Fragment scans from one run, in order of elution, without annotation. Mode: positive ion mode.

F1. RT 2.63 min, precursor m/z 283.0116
133.057 (100)
177.082 (92)
89.065 (62)
265.054 (45)
223.129 (29)
221.046 (22)
209.137 (18)
239.196 (18)
195.173 (17)
251.111 (14)
208.131 (14)
200.978 (12)
179.123 (10)
265.990 (7)
207.219 (7)
247.092 (4)

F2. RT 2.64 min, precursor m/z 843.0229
679.030 (100)
760.972 (40)
514.967 (18)
678.032 (7)
596.968 (5)

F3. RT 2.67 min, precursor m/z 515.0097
186.996 (100)
268.999 (47)
104.992 (33)

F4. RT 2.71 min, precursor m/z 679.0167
268.999 (100)
186.996 (48)
104.992 (11)

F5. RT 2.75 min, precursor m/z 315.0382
282.936 (100)
170.038 (33)
138.008 (13)
105.059 (12)
233.145 (12)
297.252 (12)
255.164 (11)
187.091 (9)
169.098 (9)
257.134 (8)
155.032 (7)
219.049 (6)
124.043 (6)
269.323 (5)
155.904 (5)
196.110 (5)
213.099 (5)
284.085 (4)
140.111 (4)
298.146 (4)
256.120 (4)

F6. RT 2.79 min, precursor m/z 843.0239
678.943 (100)
760.997 (38)
514.987 (16)
596.946 (5)

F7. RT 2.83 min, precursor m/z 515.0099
186.996 (100)
269.000 (46)
104.992 (32)

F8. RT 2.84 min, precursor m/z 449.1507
393.088 (100)
337.025 (35)
449.149 (10)
260.994 (4)

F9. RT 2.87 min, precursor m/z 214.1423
196.137 (100)
197.072 (85)
154.171 (50)
158.132 (28)
169.156 (24)
153.176 (24)
163.910 (24)
186.172 (20)
185.183 (17)
141.053 (15)
171.992 (14)
81.920 (12)
200.119 (11)
176.128 (10)
181.014 (9)
144.186 (8)
173.105 (7)

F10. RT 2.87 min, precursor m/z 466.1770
393.088 (100)
337.025 (20)
128.954 (19)
188.080 (8)
449.118 (8)
380.874 (5)
340.884 (4)
275.080 (4)

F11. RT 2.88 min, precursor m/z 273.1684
273.168 (100)
133.084 (15)

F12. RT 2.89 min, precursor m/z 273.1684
133.091 (100)
255.189 (66)
227.189 (28)
241.110 (16)
256.113 (14)
215.210 (9)
187.188 (7)
237.245 (7)
245.298 (6)
191.111 (6)
231.234 (6)
213.108 (6)

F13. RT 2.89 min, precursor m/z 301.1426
301.140 (100)
174.149 (14)
196.131 (13)
128.954 (1)
245.079 (1)
283.206 (1)
259.168 (1)

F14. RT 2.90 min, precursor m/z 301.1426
301.145 (100)
283.170 (11)
196.138 (8)
241.217 (3)
255.164 (3)
213.097 (3)
269.125 (3)
265.171 (2)
259.163 (2)
284.232 (2)
273.206 (2)
215.150 (1)
245.129 (1)
257.196 (1)
243.169 (1)
282.311 (1)
197.105 (1)
219.062 (1)
201.167 (1)
231.068 (1)
123.057 (1)
177.229 (1)

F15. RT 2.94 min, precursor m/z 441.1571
341.174 (100)
184.128 (51)
102.017 (26)
140.083 (23)
302.147 (15)
258.168 (14)
301.194 (11)
423.244 (9)
381.178 (7)
380.390 (6)
353.196 (6)
383.173 (5)
311.080 (5)
309.205 (4)

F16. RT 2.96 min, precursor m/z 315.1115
283.071 (100)
297.168 (74)
255.135 (27)
187.082 (22)
269.212 (20)
298.083 (17)
279.234 (9)
209.084 (9)
165.091 (7)
227.102 (7)
273.231 (7)
287.151 (7)
244.207 (7)
271.184 (7)
133.117 (6)
177.159 (6)
239.094 (5)
233.022 (5)
217.219 (4)
213.140 (4)
296.315 (4)
226.137 (4)

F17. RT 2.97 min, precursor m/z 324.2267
249.194 (100)
254.155 (67)
212.159 (45)
291.128 (28)
306.195 (27)
307.123 (22)
256.087 (14)
210.168 (13)
292.172 (11)
264.195 (9)
280.216 (9)
263.190 (9)
186.062 (5)
288.236 (5)
221.118 (4)

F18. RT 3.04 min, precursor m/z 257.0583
159.071 (100)
239.164 (19)
131.087 (7)
197.200 (5)
225.093 (4)

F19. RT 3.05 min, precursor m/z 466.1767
393.088 (100)
337.025 (20)
449.150 (10)

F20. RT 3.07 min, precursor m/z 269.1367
251.215 (100)
237.204 (18)
209.042 (18)
233.199 (15)
123.122 (12)
223.166 (11)
169.139 (10)
195.065 (10)
193.134 (10)
197.157 (10)
207.174 (9)
241.243 (9)
238.934 (9)
227.137 (8)
181.113 (7)
211.123 (6)
210.017 (6)
173.202 (6)
183.119 (5)
155.128 (5)
205.259 (5)
199.251 (5)

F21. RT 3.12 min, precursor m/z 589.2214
531.143 (100)
571.121 (24)
553.306 (7)
529.131 (7)
572.260 (6)
507.230 (4)

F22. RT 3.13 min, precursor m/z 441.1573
423.211 (100)
361.191 (22)
184.111 (16)
424.141 (13)
381.234 (12)
383.194 (10)
353.195 (10)
341.190 (9)
409.258 (8)
405.168 (8)
311.115 (7)
325.114 (7)
222.081 (7)
309.136 (5)
295.200 (5)
302.074 (5)
411.319 (5)
251.098 (4)
367.209 (4)
253.207 (4)
395.341 (4)
380.425 (4)

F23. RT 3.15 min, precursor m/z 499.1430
443.080 (100)
387.017 (30)
245.095 (21)
213.009 (20)
189.032 (16)
198.993 (14)
499.142 (12)
331.087 (5)

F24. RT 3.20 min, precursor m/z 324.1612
324.161 (100)
291.129 (80)
260.109 (21)
263.134 (20)
294.151 (13)
292.135 (11)
259.102 (10)
232.114 (9)
208.128 (6)
231.108 (6)
217.103 (5)
233.123 (4)

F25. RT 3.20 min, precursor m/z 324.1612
291.123 (100)
294.175 (15)
263.139 (15)
306.226 (12)
292.144 (11)
265.193 (5)

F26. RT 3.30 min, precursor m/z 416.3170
399.195 (100)
398.221 (37)
381.260 (23)
384.303 (21)
357.093 (16)
358.179 (15)
356.206 (11)
380.402 (10)
339.190 (9)
353.396 (8)
157.068 (8)
216.233 (7)
331.181 (6)
371.343 (6)
359.024 (5)
407.486 (5)
172.164 (5)
255.277 (5)
329.344 (5)
208.152 (4)
323.157 (4)
302.115 (4)

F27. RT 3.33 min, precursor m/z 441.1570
423.166 (100)
361.283 (56)
383.211 (22)
381.151 (17)
351.194 (17)
409.180 (15)
367.278 (15)
184.234 (13)
311.082 (13)
395.321 (10)
237.210 (9)
404.456 (9)
405.237 (9)
353.251 (9)
290.716 (9)
213.142 (8)
137.041 (8)
369.356 (8)
327.233 (6)
175.203 (6)
424.286 (6)
255.033 (6)

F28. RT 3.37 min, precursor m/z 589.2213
531.145 (100)
571.285 (9)

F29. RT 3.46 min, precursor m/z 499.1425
443.080 (100)
245.095 (35)
387.017 (33)
189.032 (26)
198.993 (21)
499.142 (9)

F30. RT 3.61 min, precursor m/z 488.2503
274.089 (100)
216.084 (82)
471.316 (48)
482.110 (17)
298.155 (7)
356.188 (6)
123.073 (6)
440.089 (6)

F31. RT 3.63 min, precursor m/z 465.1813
433.166 (100)
409.145 (64)
387.178 (63)

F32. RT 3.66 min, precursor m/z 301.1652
283.107 (100)
259.174 (14)
273.102 (12)
241.247 (10)
213.151 (10)
284.137 (8)
255.231 (7)
113.128 (6)
217.135 (6)
243.184 (6)
231.167 (6)
215.186 (5)
122.992 (5)
258.139 (5)
127.102 (4)

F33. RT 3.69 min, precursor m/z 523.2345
465.111 (100)
505.243 (39)
463.099 (34)
506.190 (14)
479.220 (9)
487.161 (6)
435.159 (5)
504.209 (5)
514.540 (5)
491.272 (5)

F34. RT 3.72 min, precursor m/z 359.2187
359.219 (100)
116.053 (13)
121.064 (4)
341.209 (4)
232.169 (4)
210.102 (3)
150.156 (3)
278.889 (3)

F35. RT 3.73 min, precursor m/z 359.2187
341.183 (100)
342.219 (67)
299.086 (38)
271.123 (28)
313.108 (27)
317.185 (23)
327.218 (19)
301.143 (19)
315.001 (15)
197.107 (14)
323.206 (13)
331.145 (13)
253.050 (12)
177.143 (12)
230.131 (11)
273.172 (10)
316.262 (10)
297.184 (9)
229.179 (9)
137.155 (9)
208.779 (9)
295.136 (9)

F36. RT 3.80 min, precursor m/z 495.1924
439.125 (100)
369.168 (13)

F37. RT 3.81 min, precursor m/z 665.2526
253.097 (100)
106.065 (54)
329.129 (50)
236.070 (40)
607.196 (32)
228.184 (21)
419.151 (18)
133.086 (13)
495.130 (10)
252.910 (9)
212.864 (8)
164.926 (8)
365.262 (8)
185.829 (8)
539.981 (8)
435.158 (8)
182.047 (8)
228.913 (7)

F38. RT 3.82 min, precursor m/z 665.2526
607.201 (100)
665.260 (53)
647.366 (32)
588.319 (13)
648.454 (11)
633.345 (9)
656.646 (9)
621.267 (8)
630.284 (6)
605.258 (6)
629.249 (6)
419.071 (5)
535.342 (4)
551.168 (4)
608.330 (4)

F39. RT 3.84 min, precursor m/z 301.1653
283.206 (100)
273.226 (76)
263.841 (74)
144.813 (73)
164.128 (58)

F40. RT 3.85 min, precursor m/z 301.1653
301.164 (100)
283.202 (77)
241.223 (17)
273.294 (17)
259.119 (9)
284.310 (8)
245.088 (6)
265.127 (6)
215.258 (6)
255.297 (5)
191.219 (5)
113.086 (5)
197.034 (5)
209.266 (5)
161.103 (4)
231.152 (4)
199.227 (4)
99.109 (4)
187.073 (4)

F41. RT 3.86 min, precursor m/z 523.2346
465.106 (100)
523.228 (91)
505.162 (31)
463.250 (29)
506.201 (23)
514.905 (21)
479.272 (8)
393.100 (7)
491.271 (7)
403.147 (6)
409.148 (5)
435.186 (5)
458.979 (4)
251.153 (4)

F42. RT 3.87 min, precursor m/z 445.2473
428.295 (100)
427.229 (71)
429.200 (29)
385.311 (23)
387.268 (9)
313.120 (9)
413.335 (9)
436.714 (6)
371.244 (6)
409.339 (6)
312.073 (6)
355.214 (5)
239.093 (5)
339.190 (5)
177.139 (5)
283.157 (4)
410.219 (4)
255.222 (4)

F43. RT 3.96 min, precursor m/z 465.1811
433.114 (100)
387.177 (64)
409.104 (53)
331.143 (4)

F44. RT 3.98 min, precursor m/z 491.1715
449.139 (100)
435.115 (26)
393.113 (18)

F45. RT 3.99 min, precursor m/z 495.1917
439.144 (100)
369.194 (13)

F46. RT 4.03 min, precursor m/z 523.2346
465.175 (100)
506.230 (44)
463.214 (28)
505.328 (17)

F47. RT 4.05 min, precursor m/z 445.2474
428.273 (100)
427.235 (47)
429.170 (8)

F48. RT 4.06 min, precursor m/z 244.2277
244.230 (100)
100.100 (28)
226.252 (23)
227.256 (8)
167.133 (2)
202.205 (2)
209.122 (1)

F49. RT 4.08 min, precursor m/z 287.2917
147.063 (100)
128.107 (13)
269.149 (7)

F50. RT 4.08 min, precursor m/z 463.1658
407.103 (100)
463.167 (30)
351.040 (20)
275.009 (12)

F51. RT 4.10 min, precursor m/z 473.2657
467.433 (100)
425.442 (45)
455.282 (14)
409.438 (8)
427.429 (6)
360.264 (5)
413.169 (4)
415.377 (4)

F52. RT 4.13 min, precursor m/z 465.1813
433.131 (100)
387.165 (65)
409.087 (46)
408.184 (5)

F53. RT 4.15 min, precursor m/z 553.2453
495.191 (100)
149.071 (38)
439.129 (37)
275.080 (26)
369.183 (25)
253.099 (21)
123.092 (17)
279.078 (14)
195.041 (10)
410.934 (8)
381.434 (8)
442.949 (8)
437.423 (8)
412.412 (7)
221.230 (7)
472.108 (7)
423.199 (7)
332.151 (6)
102.030 (6)

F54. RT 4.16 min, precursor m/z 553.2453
495.122 (100)
535.222 (10)
493.241 (6)

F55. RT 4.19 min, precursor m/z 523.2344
465.216 (100)
505.244 (12)
463.199 (10)
465.883 (6)
464.293 (4)

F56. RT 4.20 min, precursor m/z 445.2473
428.265 (100)
427.265 (82)
429.170 (65)
445.249 (64)
325.104 (17)
399.339 (17)
387.243 (17)
385.303 (15)
413.326 (15)
223.168 (12)
122.122 (12)
436.696 (11)
356.993 (11)
410.190 (10)
409.109 (9)
333.203 (8)
134.925 (8)
382.043 (7)
381.206 (7)
401.197 (7)
362.914 (7)
257.105 (6)

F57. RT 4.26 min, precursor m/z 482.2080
465.151 (100)
464.409 (14)
440.039 (7)

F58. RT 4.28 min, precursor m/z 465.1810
433.172 (100)
409.135 (69)
387.203 (65)
408.307 (5)
331.127 (4)

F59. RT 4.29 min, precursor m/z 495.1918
439.116 (100)
369.168 (14)

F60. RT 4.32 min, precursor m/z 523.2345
465.195 (100)
463.221 (14)

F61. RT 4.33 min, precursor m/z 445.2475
428.291 (100)
427.201 (75)
429.093 (51)
401.230 (36)
409.291 (34)
369.306 (29)
313.210 (26)
340.990 (25)
417.096 (24)
340.069 (18)
301.010 (16)
396.432 (14)
281.093 (14)
190.973 (11)
426.334 (10)
397.723 (9)
357.196 (9)
347.245 (8)
387.340 (8)
404.242 (7)
335.071 (7)
355.308 (7)

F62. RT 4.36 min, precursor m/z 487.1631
440.018 (100)
482.041 (80)
469.421 (19)

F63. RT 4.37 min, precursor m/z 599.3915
298.154 (100)
216.121 (66)
385.228 (65)
467.338 (59)
416.221 (35)
499.265 (31)
302.155 (28)
184.132 (28)
166.143 (5)
159.116 (4)

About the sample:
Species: Homo sapiens
Instrument: LTQ Velos ETD
Method: lipidomics LC-MS/MS positive mode
Clinical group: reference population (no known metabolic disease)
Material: cerebrospinal fluid
Title: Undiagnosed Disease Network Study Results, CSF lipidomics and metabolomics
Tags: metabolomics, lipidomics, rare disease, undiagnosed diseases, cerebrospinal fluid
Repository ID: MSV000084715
